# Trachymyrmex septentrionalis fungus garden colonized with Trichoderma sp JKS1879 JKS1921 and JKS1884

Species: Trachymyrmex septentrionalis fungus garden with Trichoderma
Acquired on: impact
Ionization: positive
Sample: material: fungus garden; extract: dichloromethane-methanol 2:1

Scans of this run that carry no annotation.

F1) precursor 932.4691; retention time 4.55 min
746.368[999],445.222[893],302.150[812],332.139[728],747.368[510],932.472[340],446.224[291],304.145[237],415.233[175],333.144[144],748.374[131],441.190[127],303.152[126],904.477[126],633.285[95],905.485[89],486.212[79],819.386[73],305.147[71],791.394[68],157.078[62],442.198[48],429.191[48],205.097[46],634.284[42],542.278[41],487.209[40],873.427[38]

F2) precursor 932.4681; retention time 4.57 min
746.367[999],445.222[914],302.149[688],332.138[651],747.369[508],932.470[353],304.145[281],446.225[252],904.478[152],415.234[136],441.189[132],333.141[131],303.150[124],748.369[111],486.210[103],633.284[93],905.478[81],819.381[67],442.194[63],305.146[59],791.385[53],157.079[52],820.376[45],417.230[41],205.097[38],654.303[37],906.478[36],417.199[36]

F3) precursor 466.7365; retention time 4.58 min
304.144[999],332.139[935],159.115[900],201.165[467],187.150[437],302.150[363],445.225[336],157.078[314],203.144[275],405.315[265],199.148[242],219.176[221],188.072[214],133.104[199],213.165[197],441.190[195],305.148[191],175.151[189],185.133[185],173.132[172],333.141[172],205.160[146],215.180[139],423.326[139],189.163[132],451.316[131],249.149[129],245.154[128]

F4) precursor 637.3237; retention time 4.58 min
325.198[999],200.141[247],326.202[189],332.138[185],335.181[151],302.151[133],304.145[105],299.066[81],228.133[76],355.205[68],445.219[65],474.190[41],303.148[40],336.190[35],475.187[32],183.113[31],271.074[31],285.157[31],184.074[29],446.223[29],333.140[29],510.264[28],305.158[27],493.245[26],411.194[25],283.146[25],441.190[25],635.255[24]

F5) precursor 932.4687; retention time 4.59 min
746.368[999],445.222[798],302.150[712],332.139[568],747.370[431],304.144[268],932.472[242],446.225[203],303.152[139],904.475[120],441.192[109],748.372[106],415.234[105],486.215[100],333.140[90],874.505[88],905.479[84],633.279[68],819.375[54],791.392[54],344.137[45],634.292[44],447.235[43],205.098[39],305.146[34],157.077[34],429.187[33],417.233[32]

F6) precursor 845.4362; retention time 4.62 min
302.150[999],431.208[900],403.212[641],544.290[630],432.209[264],845.433[236],545.294[234],332.138[217],404.216[214],303.154[198],445.222[154],514.210[146],304.143[142],774.365[142],746.364[142],441.190[122],284.138[120],817.446[107],661.279[107],516.297[106],415.236[88],325.198[83],429.192[77],818.441[77],633.282[69],205.099[65],732.343[64],333.144[64]

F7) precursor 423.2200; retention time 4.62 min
304.144[999],332.139[923],188.073[648],403.213[419],157.078[380],159.095[297],305.149[296],120.085[255],302.150[246],130.067[193],284.139[184],269.108[179],404.219[153],185.098[133],333.138[129],263.164[126],344.137[125],205.098[109],316.161[105],225.097[101],421.239[99],257.103[99],149.069[96],173.095[90],215.108[88],171.077[84],237.157[83],373.125[80]

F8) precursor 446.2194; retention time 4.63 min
162.025[999],130.054[341],120.015[247],138.026[199],115.043[150],221.152[131],120.999[124],203.142[120],177.127[105],249.183[92],245.153[90],161.135[86],169.104[81],119.091[78],151.080[76],116.022[69],113.062[64],121.105[55],133.103[53],163.029[53],163.115[52],135.121[52],189.126[48],133.069[47],145.107[47],161.099[47],105.074[46],112.043[46]

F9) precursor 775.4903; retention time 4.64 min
768.500[999],384.223[797],299.170[764],282.180[530],497.310[520],769.503[517],679.416[288],374.237[254],395.266[230],566.328[212],412.258[198],523.320[197],697.426[193],214.122[190],680.419[157],385.225[154],567.334[154],770.511[129],229.154[127],357.216[119],300.170[111],325.198[110],356.232[109],283.185[99],651.380[96],652.389[96],246.186[92],281.170[88]

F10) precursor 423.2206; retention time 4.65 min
373.183[999],372.178[537],232.062[479],233.063[264],304.144[116],374.191[108],282.181[108],403.202[104],197.131[98],367.228[97],332.141[86],402.192[75],120.086[69],421.192[63],385.191[59],341.170[57],175.075[54],234.068[51],305.142[50],375.190[49],271.166[49],299.067[47],405.278[47],261.149[46],205.099[45],270.100[45],261.078[45],263.177[45]

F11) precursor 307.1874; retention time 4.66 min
307.188[999],305.166[227],259.166[52],256.137[49],117.077[45],107.055[39],121.036[37],102.099[33],277.147[30],260.171[28],230.152[27],213.052[27],105.077[26],221.030[26],135.120[25],167.069[25],267.130[25],293.139[24],123.085[24],245.119[24],269.153[24],111.086[24],123.122[22],204.145[22],151.072[22],188.039[21],264.199[21],273.126[21]

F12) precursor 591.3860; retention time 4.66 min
307.187[999],305.171[386],308.190[180],306.175[66],309.195[24],325.197[23],310.126[15]
